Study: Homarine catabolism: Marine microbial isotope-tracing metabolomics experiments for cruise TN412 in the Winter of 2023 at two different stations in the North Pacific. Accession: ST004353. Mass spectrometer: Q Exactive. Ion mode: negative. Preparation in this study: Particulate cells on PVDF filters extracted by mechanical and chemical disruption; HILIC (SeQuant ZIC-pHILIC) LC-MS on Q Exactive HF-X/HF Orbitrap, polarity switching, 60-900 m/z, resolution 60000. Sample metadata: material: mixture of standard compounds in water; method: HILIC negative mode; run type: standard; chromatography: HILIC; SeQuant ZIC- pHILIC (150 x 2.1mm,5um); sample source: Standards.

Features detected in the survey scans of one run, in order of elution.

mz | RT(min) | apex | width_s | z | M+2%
312.897 | 17.47 | 6.6e4 | 12 | - | -
159.463 | 17.47 | 4.0e4 | 9 | - | -
258.944 | 17.47 | 3.8e4 | 13 | - | -
230.967 | 17.47 | 3.3e4 | 23 | - | -
297.907 | 17.47 | 2.8e4 | 9 | - | -
207.953 | 17.49 | 3.1e4 | 19 | - | -
220.938 | 17.50 | 5.3e4 | 53 | - | -
221.943 | 17.50 | 4.6e4 | 15 | - | -
250.963 | 17.50 | 4.0e4 | 74 | - | -
103.998 | 17.50 | 3.8e4 | 7 | - | -
192.976 | 17.50 | 3.6e4 | 41 | - | -
71.013 | 17.50 | 3.3e4 | 10 | - | -
194.970 | 17.50 | 3.0e4 | 7 | - | -
250.922 | 17.52 | 3.4e4 | 11 | - | -
199.170 | 17.52 | 3.1e4 | 19 | - | -
115.003 | 17.52 | 2.8e4 | 18 | - | -
109.040 | 17.54 | 1.4e5 | 8 | - | -
92.024 | 17.54 | 5.8e4 | 10 | - | -
82.029 | 17.54 | 4.2e4 | 8 | - | -
122.035 | 17.54 | 3.6e4 | 7 | - | -
228.070 | 17.54 | 2.5e4 | 9 | - | -
257.948 | 17.55 | 5.1e4 | 23 | - | -
222.437 | 17.55 | 3.1e4 | 8 | - | -
145.123 | 17.55 | 2.4e4 | 16 | - | -
107.035 | 17.57 | 1.9e5 | 7 | - | -
91.029 | 17.57 | 1.5e5 | 7 | - | -
132.056 | 17.57 | 1.3e5 | 8 | - | -
120.056 | 17.57 | 7.8e4 | 7 | - | -
145.051 | 17.57 | 7.5e4 | 7 | - | -
134.035 | 17.57 | 7.4e4 | 6 | - | -
148.051 | 17.57 | 7.1e4 | 7 | - | -
121.051 | 17.57 | 6.6e4 | 7 | - | -
118.040 | 17.57 | 6.3e4 | 7 | - | -
136.051 | 17.57 | 5.9e4 | 7 | - | -
123.055 | 17.57 | 4.8e4 | 7 | - | -
159.067 | 17.57 | 4.8e4 | 6 | - | -
301.925 | 17.57 | 3.7e4 | 11 | - | -
150.067 | 17.57 | 3.6e4 | 7 | - | -
211.278 | 17.57 | 3.4e4 | 28 | - | -
348.383 | 17.57 | 3.1e4 | 12 | - | -
337.906 | 17.58 | 4.2e4 | 23 | - | -
61.008 | 17.58 | 3.1e4 | 14 | - | -
99.044 | 17.58 | 2.7e4 | 15 | - | -
82.040 | 17.58 | 2.5e4 | 7 | - | -
257.921 | 17.60 | 3.3e4 | 8 | - | -
296.909 | 17.60 | 2.9e4 | 12 | - | -
313.397 | 17.61 | 3.4e4 | 12 | - | -
312.397 | 17.63 | 7.7e4 | 26 | - | -
208.949 | 17.63 | 5.6e4 | 7 | - | -
133.032 | 17.64 | 2.8e4 | 7 | - | -
146.024 | 17.66 | 3.9e4 | 36 | - | -
231.956 | 17.66 | 3.5e4 | 5 | - | -
244.925 | 17.66 | 3.1e4 | 14 | - | -
188.459 | 17.69 | 3.4e4 | 10 | - | -
232.952 | 17.71 | 2.9e4 | 6 | - | -
256.424 | 17.72 | 6.1e4 | 48 | - | -
222.444 | 17.72 | 4.2e4 | 11 | - | -
114.935 | 17.72 | 2.3e4 | 7 | - | -
221.937 | 17.74 | 3.7e4 | 6 | - | -
148.112 | 17.74 | 3.6e4 | 7 | - | -
93.017 | 17.74 | 3.5e4 | 11 | - | -
174.974 | 17.74 | 3.2e4 | 5 | - | -
61.027 | 17.75 | 8.7e4 | 28 | - | -
221.439 | 17.75 | 5.7e4 | 32 | - | -
158.963 | 17.75 | 5.5e4 | 16 | - | -
194.970 | 17.75 | 3.7e4 | 16 | - | -
340.892 | 17.75 | 3.1e4 | 6 | - | -
68.013 | 17.77 | 2.0e5 | 6 | - | -
92.024 | 17.77 | 1.4e5 | 11 | - | -
82.029 | 17.77 | 1.2e5 | 8 | - | -
169.098 | 17.77 | 3.6e4 | 10 | - | -
61.017 | 17.78 | 1.8e5 | 8 | - | -
212.132 | 17.78 | 4.8e4 | 217 | - | -
207.948 | 17.78 | 3.7e4 | 18 | - | -
288.958 | 17.80 | 3.9e4 | 88 | - | -
230.955 | 17.81 | 5.0e4 | 54 | - | -
61.004 | 17.81 | 4.8e4 | 7 | - | -
103.998 | 17.81 | 3.8e4 | 13 | - | -
157.011 | 17.81 | 3.7e4 | 17 | - | -
61.017 | 17.85 | 1.1e5 | 10 | - | -
257.423 | 17.85 | 4.3e4 | 8 | - | -
149.962 | 17.85 | 2.6e4 | 6 | - | -
123.983 | 17.85 | 2.1e4 | 10 | - | -
134.984 | 17.86 | 2.7e4 | 12 | - | -
99.044 | 17.88 | 2.7e4 | 6 | - | -
243.933 | 17.89 | 2.9e4 | 6 | - | -
249.970 | 17.92 | 3.9e4 | 9 | - | -
134.960 | 17.92 | 3.5e4 | 21 | - | -
146.024 | 17.95 | 3.8e4 | 15 | - | -
311.897 | 18.00 | 9.3e4 | 73 | - | -
207.953 | 18.00 | 3.5e4 | 8 | - | -
226.904 | 18.00 | 3.4e4 | 6 | - | -
211.278 | 18.02 | 3.1e4 | 6 | - | -
242.933 | 18.03 | 6.1e4 | 28 | - | -
274.945 | 18.03 | 5.8e4 | 14 | - | -
296.909 | 18.03 | 3.8e4 | 11 | - | -
166.952 | 18.03 | 3.6e4 | 7 | - | -
115.003 | 18.03 | 3.2e4 | 9 | - | -
189.078 | 18.05 | 9.2e4 | 11 | - | -
160.051 | 18.05 | 7.7e4 | 31 | - | -
